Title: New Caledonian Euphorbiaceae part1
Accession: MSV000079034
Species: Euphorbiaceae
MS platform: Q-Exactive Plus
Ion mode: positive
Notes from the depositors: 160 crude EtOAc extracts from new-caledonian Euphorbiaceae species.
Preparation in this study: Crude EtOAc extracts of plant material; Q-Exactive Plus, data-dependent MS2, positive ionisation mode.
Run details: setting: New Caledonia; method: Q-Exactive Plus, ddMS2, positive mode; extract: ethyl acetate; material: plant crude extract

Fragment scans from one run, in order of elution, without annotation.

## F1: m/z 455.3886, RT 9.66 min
{109.1014, 100}
{95.0859, 92}
{121.1012, 64}
{107.0858, 56}
{97.1015, 54}
{135.1168, 42}
{81.0704, 41}
{125.0962, 37}
{123.1168, 37}
{149.1325, 36}
{69.0705, 32}
{83.0858, 26}
{161.1322, 25}
{147.1168, 24}

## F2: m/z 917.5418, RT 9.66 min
{474.2043, 100}
{506.2312, 48}
{533.2174, 44}
{475.2101, 31}
{561.2491, 27}
{534.2230, 21}
{473.1953, 19}
{519.1980, 17}
{547.2353, 15}
{649.2662, 15}
{487.2131, 14}
{589.2445, 13}
{507.2342, 11}
{562.2544, 9}

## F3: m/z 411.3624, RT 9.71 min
{411.3621, 100}
{81.0704, 64}
{95.0859, 28}
{69.0704, 23}
{163.1483, 19}
{83.0860, 17}
{109.1016, 16}
{135.1171, 16}
{175.1121, 16}
{57.0706, 15}
{71.0860, 14}
{85.1016, 14}
{161.0962, 14}
{107.0860, 13}

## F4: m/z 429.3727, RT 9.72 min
{165.0909, 100}
{163.1112, 17}
{57.0706, 16}
{71.0860, 14}
{149.0962, 14}
{205.1230, 13}
{311.2940, 13}
{177.0908, 13}
{191.1069, 11}
{164.0829, 10}
{64.0337, 9}
{64.0375, 8}
{81.0704, 8}
{85.1016, 8}

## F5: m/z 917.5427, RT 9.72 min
{474.2047, 100}
{533.2173, 49}
{506.2315, 47}
{475.2093, 31}
{561.2510, 26}
{534.2230, 21}
{547.2337, 19}
{487.2137, 19}
{473.1966, 17}
{519.1978, 17}
{649.2673, 17}
{839.5065, 15}
{589.2441, 12}
{607.2554, 11}

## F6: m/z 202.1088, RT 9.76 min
{161.0819, 100}
{120.0556, 13}
{202.1088, 9}
{179.0923, 6}
{162.0862, 5}
{134.0714, 5}
{93.0449, 4}
{121.0634, 4}
{79.0293, 3}

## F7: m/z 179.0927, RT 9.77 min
{137.0821, 100}
{95.0607, 26}
{56.0138, 25}
{97.0401, 15}
{179.0930, 14}
{136.0865, 9}
{138.1017, 7}
{110.0712, 6}
{120.0556, 6}
{68.0500, 6}
{161.0823, 5}
{96.0559, 4}
{162.1025, 4}
{97.0761, 3}

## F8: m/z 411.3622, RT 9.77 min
{83.0860, 100}
{411.3624, 73}
{81.0704, 52}
{97.0652, 43}
{69.0705, 39}
{109.0651, 34}
{55.0550, 25}
{57.0706, 20}
{97.1016, 13}
{71.0861, 11}
{95.0859, 11}
{107.0494, 11}
{157.1010, 7}
{107.0857, 6}

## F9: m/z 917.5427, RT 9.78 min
{487.2128, 100}
{589.2448, 60}
{529.2237, 58}
{501.2287, 35}
{561.2513, 23}
{488.2163, 20}
{473.1931, 16}
{530.2277, 14}
{590.2485, 14}
{474.2023, 12}
{502.2357, 8}
{562.2535, 6}
{533.2211, 6}
{517.2214, 6}

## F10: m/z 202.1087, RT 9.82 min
{161.0821, 100}
{120.0558, 15}
{202.1089, 11}
{179.0925, 5}
{162.0871, 5}
{93.0452, 5}
{79.0294, 5}
{121.0637, 5}

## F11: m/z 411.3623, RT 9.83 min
{411.3621, 100}
{81.0704, 73}
{83.0860, 49}
{69.0704, 26}
{109.0650, 22}
{97.0650, 16}
{71.0860, 15}
{95.0859, 15}
{57.0706, 15}
{55.0550, 15}
{109.1014, 14}
{157.1008, 12}
{107.0857, 10}
{107.0493, 10}

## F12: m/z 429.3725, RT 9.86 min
{165.0909, 100}
{164.0830, 17}
{311.2936, 15}
{57.0706, 14}
{71.0860, 13}
{205.1219, 12}
{163.1112, 12}
{177.0910, 11}
{191.1066, 10}
{149.0960, 9}
{69.0705, 7}
{81.0704, 6}
{85.1016, 6}
{175.1120, 6}

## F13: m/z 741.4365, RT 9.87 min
{121.0285, 100}
{475.1384, 56}
{307.0960, 35}
{355.1172, 34}
{327.1222, 12}
{339.1222, 11}
{476.1420, 10}
{379.1532, 9}
{337.1082, 8}
{295.0960, 8}
{325.1088, 7}
{741.4294, 7}
{356.1237, 6}
{603.4030, 6}

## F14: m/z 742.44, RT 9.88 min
{121.0286, 100}
{475.1387, 46}
{307.0964, 40}
{355.1176, 30}
{379.1538, 21}
{476.1423, 18}
{356.1222, 14}
{339.1236, 13}
{308.1017, 11}
{327.1229, 11}
{122.0317, 9}
{341.1381, 8}
{262.2531, 7}
{309.1106, 7}

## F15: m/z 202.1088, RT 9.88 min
{161.0821, 100}
{120.0558, 17}
{202.1086, 17}
{179.0926, 7}
{93.0452, 6}
{162.0869, 6}
{79.0295, 5}
{121.0640, 4}
{134.0709, 4}
{119.0607, 3}

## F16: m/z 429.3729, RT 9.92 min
{165.0909, 100}
{69.0704, 29}
{57.0706, 28}
{81.0703, 27}
{311.2938, 27}
{95.0860, 24}
{71.0861, 22}
{164.0834, 18}
{71.0497, 16}
{135.1166, 16}
{85.1015, 16}
{175.1115, 15}
{97.1016, 14}
{205.1226, 14}

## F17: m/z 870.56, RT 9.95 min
{533.2551, 100}
{593.2761, 96}
{592.2682, 38}
{459.2177, 16}
{519.2384, 9}
{460.2243, 7}
{531.2402, 6}
{532.2460, 5}
{492.2528, 4}
{461.2324, 3}

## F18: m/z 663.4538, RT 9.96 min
{439.2028, 100}
{495.2654, 99}
{383.1402, 45}
{463.3544, 30}
{496.2688, 16}
{440.2065, 15}
{57.0705, 14}
{327.0769, 10}
{384.1432, 5}
{464.3584, 4}
{551.3286, 4}

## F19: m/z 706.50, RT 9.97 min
{495.2664, 100}
{439.2039, 51}
{496.2698, 15}
{551.3289, 12}
{383.1411, 11}
{440.2074, 8}
{57.0707, 6}

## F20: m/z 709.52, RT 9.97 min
{495.2665, 100}
{439.2038, 53}
{496.2699, 53}
{440.2072, 20}
{383.1408, 14}
{551.3294, 11}
{497.2727, 8}
{552.3326, 7}
{57.0707, 6}
{384.1454, 4}
{441.2097, 3}

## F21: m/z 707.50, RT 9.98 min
{495.2669, 100}
{439.2041, 49}
{496.2703, 23}
{383.1415, 13}
{551.3298, 12}
{440.2076, 11}
{57.0707, 5}
{552.3333, 3}

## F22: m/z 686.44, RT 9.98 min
{686.4400, 100}
{135.1172, 1}
{81.0704, 1}
{109.1017, 1}
{203.1806, 1}
{177.1638, 1}
{631.1185, 1}
{107.0862, 1}
{95.0861, 1}
{121.1017, 1}
{230.0359, 1}
{67.0549, 1}
{586.2896, 1}
{139.1485, 1}

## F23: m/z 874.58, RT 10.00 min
{594.2782, 100}
{595.2820, 93}
{534.2581, 85}
{535.2614, 82}
{593.2734, 39}
{533.2549, 30}
{596.2847, 25}
{536.2638, 19}
{461.2265, 13}
{460.2219, 13}
{462.2323, 8}
{592.2681, 6}
{459.2181, 5}
{520.2424, 5}

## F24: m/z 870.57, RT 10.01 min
{533.2551, 100}
{593.2761, 97}
{592.2683, 36}
{459.2177, 16}
{519.2390, 8}
{460.2246, 7}
{531.2398, 5}
{532.2461, 4}
{492.2526, 4}
{461.2324, 3}

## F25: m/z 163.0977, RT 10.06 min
{163.0980, 100}
{122.0716, 94}
{54.0346, 75}
{136.0871, 58}
{81.0453, 55}
{107.0860, 22}
{95.0608, 12}
{113.9640, 12}
{121.0640, 10}
{123.0804, 7}
{121.1012, 7}
{93.0704, 7}
{97.0764, 7}
{81.0704, 6}

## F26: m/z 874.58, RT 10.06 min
{594.2788, 100}
{595.2825, 96}
{534.2586, 87}
{535.2618, 83}
{593.2740, 41}
{533.2556, 30}
{596.2855, 24}
{536.2646, 17}
{460.2223, 13}
{461.2273, 13}
{462.2340, 7}
{592.2692, 6}
{520.2428, 5}
{521.2455, 5}

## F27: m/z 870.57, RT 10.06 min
{533.2557, 100}
{593.2767, 96}
{592.2688, 35}
{459.2182, 16}
{519.2397, 8}
{460.2252, 7}
{531.2402, 5}
{532.2466, 5}
{492.2526, 4}
{461.2328, 3}

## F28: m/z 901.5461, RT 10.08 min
{563.2292, 100}
{623.2499, 45}
{564.2328, 23}
{622.2426, 14}
{624.2526, 13}
{489.1902, 8}
{579.2634, 8}
{519.2431, 6}
{491.2037, 6}
{549.2104, 5}
{69.0705, 4}
{490.1986, 4}
{595.2549, 4}
{517.2244, 4}

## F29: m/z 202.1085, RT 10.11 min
{161.0820, 100}
{202.1084, 15}
{120.0557, 15}
{179.0922, 6}
{93.0452, 6}
{79.0295, 5}
{162.0875, 4}
{134.0714, 4}
{121.0635, 3}

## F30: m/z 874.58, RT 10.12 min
{594.2778, 100}
{595.2816, 99}
{534.2579, 87}
{535.2610, 85}
{593.2730, 41}
{533.2551, 30}
{596.2842, 24}
{536.2635, 20}
{461.2261, 14}
{460.2213, 13}
{462.2328, 7}
{592.2684, 6}
{459.2178, 5}
{521.2446, 5}

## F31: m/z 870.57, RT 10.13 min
{533.2556, 100}
{593.2766, 98}
{592.2687, 37}
{459.2181, 16}
{519.2396, 8}
{460.2246, 7}
{531.2402, 6}
{532.2465, 4}
{492.2532, 4}
{461.2334, 4}

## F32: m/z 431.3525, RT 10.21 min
{167.0701, 100}
{165.0909, 35}
{57.0706, 31}
{151.0754, 28}
{71.0861, 26}
{311.2937, 20}
{69.0704, 15}
{165.0546, 14}
{193.0861, 14}
{83.0859, 14}
{207.1014, 13}
{166.0625, 13}
{85.1017, 11}
{189.0906, 10}

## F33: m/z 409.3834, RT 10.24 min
{95.0859, 100}
{109.1014, 66}
{137.1325, 58}
{81.0704, 57}
{123.1171, 36}
{135.1170, 31}
{149.1323, 25}
{121.1016, 20}
{107.0859, 19}
{163.1480, 17}
{69.0703, 16}
{191.1796, 14}
{119.0858, 13}
{83.0859, 13}

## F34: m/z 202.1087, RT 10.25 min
{161.0820, 100}
{120.0557, 17}
{202.1087, 11}
{162.0874, 5}
{93.0451, 5}
{179.0924, 5}
{79.0294, 4}
{121.0634, 4}
{119.0601, 3}
{134.0712, 3}
{95.0607, 3}

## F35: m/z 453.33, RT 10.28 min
{336.8023, 100}
{187.0365, 99}
{318.7917, 92}
{308.8075, 74}
{226.8931, 38}
{325.8112, 35}
{285.8152, 28}
{208.8833, 27}
{326.8178, 20}
{381.7986, 19}
{309.8134, 18}
{363.7881, 17}
{291.8052, 17}
{287.8307, 13}

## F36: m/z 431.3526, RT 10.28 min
{167.0702, 100}
{165.0912, 40}
{57.0705, 35}
{151.0756, 34}
{311.2953, 32}
{71.0862, 26}
{69.0704, 20}
{207.1013, 19}
{85.1014, 17}
{165.0548, 15}
{95.0859, 14}
{83.0859, 14}
{193.0866, 13}
{177.0909, 11}

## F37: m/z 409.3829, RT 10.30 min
{95.0858, 100}
{137.1323, 68}
{81.0703, 53}
{109.1013, 52}
{123.1167, 35}
{121.1011, 27}
{149.1322, 27}
{135.1166, 24}
{107.0856, 20}
{163.1477, 17}
{69.0704, 16}
{231.2101, 14}
{161.1319, 11}
{147.1165, 11}

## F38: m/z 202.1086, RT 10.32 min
{161.0820, 100}
{120.0557, 17}
{202.1086, 12}
{63.9629, 8}
{179.0930, 7}
{93.0450, 6}
{79.0295, 6}
{162.0875, 5}
{134.0712, 4}

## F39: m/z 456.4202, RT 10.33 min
{456.4198, 100}
{81.0704, 22}
{60.0450, 14}
{95.0858, 6}
{93.0702, 5}
{71.0860, 4}
{147.1170, 4}
{70.0657, 4}
{107.0858, 3}
{97.1015, 3}
{109.1015, 3}
{64.0432, 3}
{57.0705, 3}
{69.0704, 3}

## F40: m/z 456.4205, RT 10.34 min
{456.4200, 100}
{81.0704, 28}
{60.0451, 18}
{95.0859, 9}
{93.0703, 7}
{70.0658, 6}
{107.0859, 5}
{71.0861, 5}
{147.1169, 5}
{64.0149, 4}
{57.0705, 4}
{109.1015, 4}
{121.1014, 4}
{69.0705, 4}

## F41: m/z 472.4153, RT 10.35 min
{454.4041, 100}
{472.4148, 93}
{455.4080, 23}
{81.0703, 20}
{58.0295, 19}
{395.3676, 14}
{159.1166, 13}
{95.0859, 11}
{60.0451, 10}
{161.1324, 10}
{109.1014, 8}
{147.1172, 8}
{105.0700, 7}
{71.0861, 7}

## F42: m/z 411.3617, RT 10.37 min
{411.3614, 100}
{81.0702, 77}
{95.0857, 16}
{107.0492, 14}
{157.1009, 13}
{109.1012, 9}
{71.0860, 9}
{69.0704, 8}
{107.0856, 8}
{135.1166, 8}
{57.0704, 8}
{93.0703, 6}
{83.0858, 6}
{85.1016, 6}

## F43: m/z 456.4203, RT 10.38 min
{456.4200, 100}
{81.0704, 18}
{60.0451, 12}
{70.0657, 6}
{95.0859, 6}
{93.0702, 5}
{438.4089, 4}
{109.1014, 4}
{107.0858, 3}
{64.0390, 3}
{147.1169, 3}
{71.0861, 3}
{161.1324, 3}
{397.3829, 3}

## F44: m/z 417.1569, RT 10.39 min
{417.1564, 100}
{98.0967, 24}
{64.0512, 15}
{151.0751, 10}
{182.1536, 9}
{64.0477, 3}
{236.0093, 2}
{152.0795, 2}
{150.0681, 1}
{241.0582, 1}
{336.1676, 1}
{109.1020, 1}
{165.0730, 1}
{60.0134, 1}

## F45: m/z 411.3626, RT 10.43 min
{411.3619, 100}
{81.0704, 69}
{95.0859, 13}
{157.1011, 12}
{107.0494, 10}
{107.0857, 9}
{109.1015, 9}
{57.0707, 7}
{93.0704, 7}
{163.1483, 7}
{135.1169, 7}
{69.0704, 7}
{83.0859, 6}
{121.1012, 6}

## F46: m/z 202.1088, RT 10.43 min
{161.0820, 100}
{120.0557, 15}
{202.1089, 13}
{79.0296, 6}
{179.0928, 6}
{145.1014, 6}
{162.0874, 6}
{93.0452, 5}
{159.1167, 4}
{131.0855, 3}
{134.0710, 3}
{121.0633, 3}

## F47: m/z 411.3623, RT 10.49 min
{411.3622, 100}
{81.0704, 58}
{95.0859, 12}
{157.1012, 11}
{107.0494, 11}
{109.1013, 11}
{57.0706, 8}
{107.0860, 7}
{69.0704, 7}
{135.1164, 7}
{71.0861, 7}
{83.0861, 6}
{145.1013, 6}
{93.0702, 5}

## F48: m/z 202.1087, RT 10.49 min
{161.0822, 100}
{120.0558, 17}
{202.1087, 11}
{179.0927, 7}
{162.0866, 7}
{79.0296, 5}
{93.0451, 5}
{121.0642, 4}
{119.0608, 3}

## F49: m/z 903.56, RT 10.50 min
{460.2252, 100}
{492.2531, 80}
{519.2386, 68}
{591.2600, 49}
{505.2207, 39}
{592.2655, 38}
{593.2747, 38}
{520.2463, 37}
{533.2562, 36}
{459.2176, 34}
{461.2292, 31}
{473.2337, 22}
{575.2651, 20}
{547.2751, 19}

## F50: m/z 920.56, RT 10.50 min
{491.2442, 100}
{563.2662, 68}
{519.2853, 52}
{477.2726, 48}
{492.2483, 48}
{518.2301, 45}
{535.2779, 42}
{503.2447, 40}
{564.2689, 40}
{520.2828, 32}
{504.2506, 32}
{475.2108, 27}
{505.2612, 26}
{506.2679, 25}

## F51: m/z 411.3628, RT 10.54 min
{411.3625, 100}
{81.0704, 67}
{95.0860, 15}
{107.0493, 14}
{109.1014, 11}
{69.0703, 11}
{157.1008, 11}
{145.1013, 9}
{71.0861, 8}
{83.0861, 7}
{107.0858, 7}
{57.0705, 6}
{93.0703, 6}
{111.1171, 6}

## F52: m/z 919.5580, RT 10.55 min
{491.2447, 100}
{563.2663, 74}
{519.2823, 59}
{477.2723, 46}
{503.2452, 45}
{518.2304, 42}
{535.2792, 40}
{475.2114, 30}
{492.2498, 28}
{531.2396, 26}
{505.2631, 23}
{504.2523, 22}
{549.2496, 21}
{506.2675, 21}

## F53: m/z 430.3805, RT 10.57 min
{165.0910, 100}
{164.0831, 35}
{167.0701, 12}
{205.1222, 11}
{430.3794, 9}
{311.2945, 9}
{166.0950, 8}
{57.0705, 6}
{71.0862, 5}
{151.0757, 5}
{69.0704, 4}
{95.0857, 4}
{85.1015, 3}
{177.0907, 3}

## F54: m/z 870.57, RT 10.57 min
{533.2551, 100}
{593.2761, 62}
{592.2682, 35}
{459.2176, 16}
{519.2387, 9}
{460.2245, 7}
{531.2401, 6}
{532.2453, 4}
{492.2523, 4}
{461.2324, 3}

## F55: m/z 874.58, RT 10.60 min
{534.2581, 100}
{535.2614, 90}
{594.2777, 74}
{595.2818, 67}
{593.2737, 32}
{533.2554, 31}
{536.2644, 22}
{460.2217, 16}
{596.2852, 16}
{461.2274, 15}
{165.0910, 14}
{462.2329, 8}
{592.2668, 7}
{189.0908, 6}

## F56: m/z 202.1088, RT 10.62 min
{161.0822, 100}
{120.0559, 14}
{202.1086, 11}
{179.0926, 6}
{79.0297, 5}
{162.0870, 5}
{93.0451, 5}
{121.0636, 4}
{134.0715, 3}
{119.0606, 3}

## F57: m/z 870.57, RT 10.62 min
{533.2551, 100}
{593.2760, 61}
{592.2682, 35}
{459.2178, 17}
{519.2385, 8}
{460.2245, 7}
{531.2398, 6}
{532.2460, 4}
{492.2528, 4}

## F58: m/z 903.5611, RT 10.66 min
{460.2251, 100}
{492.2538, 61}
{461.2304, 55}
{519.2393, 54}
{520.2435, 47}
{531.2388, 44}
{625.3036, 35}
{493.2579, 35}
{533.2552, 29}
{565.2852, 29}
{505.2209, 28}
{532.2426, 28}
{459.2180, 27}
{592.2625, 26}

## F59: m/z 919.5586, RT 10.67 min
{518.2313, 100}
{563.2653, 61}
{503.2458, 60}
{491.2439, 55}
{531.2408, 44}
{475.2112, 43}
{535.2380, 42}
{549.2501, 32}
{519.2757, 25}
{651.2823, 24}
{477.2642, 24}
{504.2520, 23}
{420.2303, 23}
{591.2607, 21}

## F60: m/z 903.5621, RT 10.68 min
{460.2251, 100}
{492.2522, 66}
{519.2386, 57}
{520.2447, 31}
{461.2303, 31}
{505.2203, 29}
{459.2168, 25}
{547.2710, 22}
{635.2858, 21}
{533.2549, 20}
{593.2756, 16}
{606.2835, 14}
{493.2552, 14}
{591.2599, 13}
